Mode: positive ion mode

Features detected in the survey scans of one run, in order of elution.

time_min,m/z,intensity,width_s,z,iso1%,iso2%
8.35,100.509,3.0e1,9,-,-,-
8.35,337.282,1.9e1,3,-,-,-
8.35,141.005,1.0e1,7,-,-,-
8.36,163.100,6.1e0,6,-,-,-
8.36,160.984,3.0e0,3,-,-,-
8.38,211.173,8.1e0,2,-,-,-
8.38,127.967,4.1e0,5,-,-,-
8.39,110.024,3.2e1,5,-,-,-
8.39,111.525,1.4e1,8,-,-,-
8.39,110.511,5.1e0,5,-,-,-
8.40,158.152,1.1e1,4,-,-,-
8.40,149.966,8.1e0,6,-,-,-
8.40,314.273,4.1e0,4,-,-,-
8.41,159.974,2.5e1,5,-,-,-
8.41,109.103,6.6e0,4,-,-,-
8.41,130.970,8.1e1,13,-,-,-
8.42,102.503,4.1e0,7,-,-,-
8.43,145.928,1.4e1,5,-,-,-
8.44,186.959,6.4e1,4,-,-,-
8.45,114.071,1.1e1,4,-,-,-
8.46,139.995,3.0e1,6,-,-,-
8.46,100.509,2.6e1,5,-,-,-
8.46,149.951,1.0e1,3,-,-,-
8.46,112.963,2.2e1,6,-,-,-
8.46,137.993,1.0e1,5,-,-,-
8.47,156.984,1.4e1,5,-,-,-
8.48,143.961,1.6e1,5,-,-,-
8.48,127.970,6.1e0,3,-,-,-
8.49,258.895,1.7e1,4,-,-,-
8.50,171.997,1.9e1,2,-,-,-
8.51,112.519,1.3e1,4,-,-,-
8.52,113.967,7.9e1,16,-,-,-
8.52,200.997,8.8e0,4,-,-,-
8.52,112.018,7.7e1,36,-,-,-
8.52,265.111,4.3e1,6,-,-,-
8.54,497.317,1.4e1,3,-,-,-
8.54,214.107,6.1e0,4,-,-,-
8.54,130.008,6.1e0,4,-,-,-
8.54,148.973,5.1e0,6,-,-,-
8.56,128.955,7.9e1,40,-,-,-
8.56,113.017,1.1e1,3,-,-,-
8.57,113.967,9.0e1,38,-,-,-
8.57,337.279,2.1e1,4,-,-,-
8.57,140.954,8.1e0,4,-,-,-
8.58,100.510,2.7e1,25,-,-,-
8.58,1463.812,9.1e0,3,-,-,-
8.58,409.182,8.1e0,4,-,-,-
8.62,102.030,7.1e0,5,-,-,-
8.63,388.188,6.1e0,5,-,-,-
8.63,130.972,7.7e1,8,-,-,-
8.63,117.959,2.4e1,4,-,-,-
8.64,113.056,9.3e0,3,-,-,-
8.65,165.988,8.1e0,5,-,-,-
8.65,217.868,3.0e0,4,-,-,-
8.66,112.014,6.0e1,7,-,-,-
8.66,245.867,3.0e0,5,-,-,-
8.68,186.967,6.3e1,4,-,-,-
8.68,1137.003,3.0e0,8,-,-,-
8.69,130.968,7.9e1,5,-,-,-
8.69,111.980,2.6e1,7,-,-,-
8.69,259.885,4.1e0,3,-,-,-
8.70,109.019,5.1e0,3,-,-,-
8.71,110.022,3.7e1,4,-,-,-
8.71,111.520,2.0e1,9,-,-,-
8.71,159.968,1.8e1,5,-,-,-
8.71,117.975,7.8e0,7,-,-,-
8.72,115.965,3.2e1,6,-,-,-
8.72,171.998,2.1e1,5,-,-,-
8.73,435.253,7.1e0,4,-,-,-
8.74,213.902,7.8e0,5,-,-,-
8.74,169.983,3.4e1,5,-,-,-
8.75,303.873,1.4e1,5,-,-,-
8.76,112.018,6.3e1,4,-,-,-
8.79,184.990,2.5e1,4,-,-,-
8.79,158.007,9.1e0,4,-,-,-
8.79,139.992,4.1e1,20,-,-,-
8.81,130.971,7.7e1,6,-,-,-
8.81,259.896,5.1e0,7,-,-,-
8.83,262.883,5.1e0,5,-,-,-
8.84,114.073,1.2e1,4,-,-,-
8.84,101.066,7.1e0,4,-,-,-
8.85,153.983,1.0e1,10,-,-,-
8.85,141.967,8.8e1,4,-,-,-
8.86,171.998,2.1e1,3,-,-,-
8.86,149.939,7.5e0,5,-,-,-
8.87,147.966,8.1e0,3,-,-,-
8.88,111.522,2.2e1,24,-,-,-
8.88,102.089,1.0e1,6,-,-,-
8.88,109.020,4.1e0,3,-,-,-
8.89,114.068,7.4e0,4,-,-,-
8.90,111.519,2.1e1,5,-,-,-
8.90,334.232,9.1e0,5,-,-,-
8.92,173.009,8.1e0,3,-,-,-
8.92,313.273,6.1e0,3,-,-,-
8.93,145.927,1.1e1,5,-,-,-
8.94,158.011,8.1e0,6,-,-,-
8.94,165.979,6.1e0,5,-,-,-
8.95,169.980,2.9e1,6,-,-,-
8.97,130.972,7.0e1,4,-,-,-
8.97,101.015,9.1e0,2,-,-,-
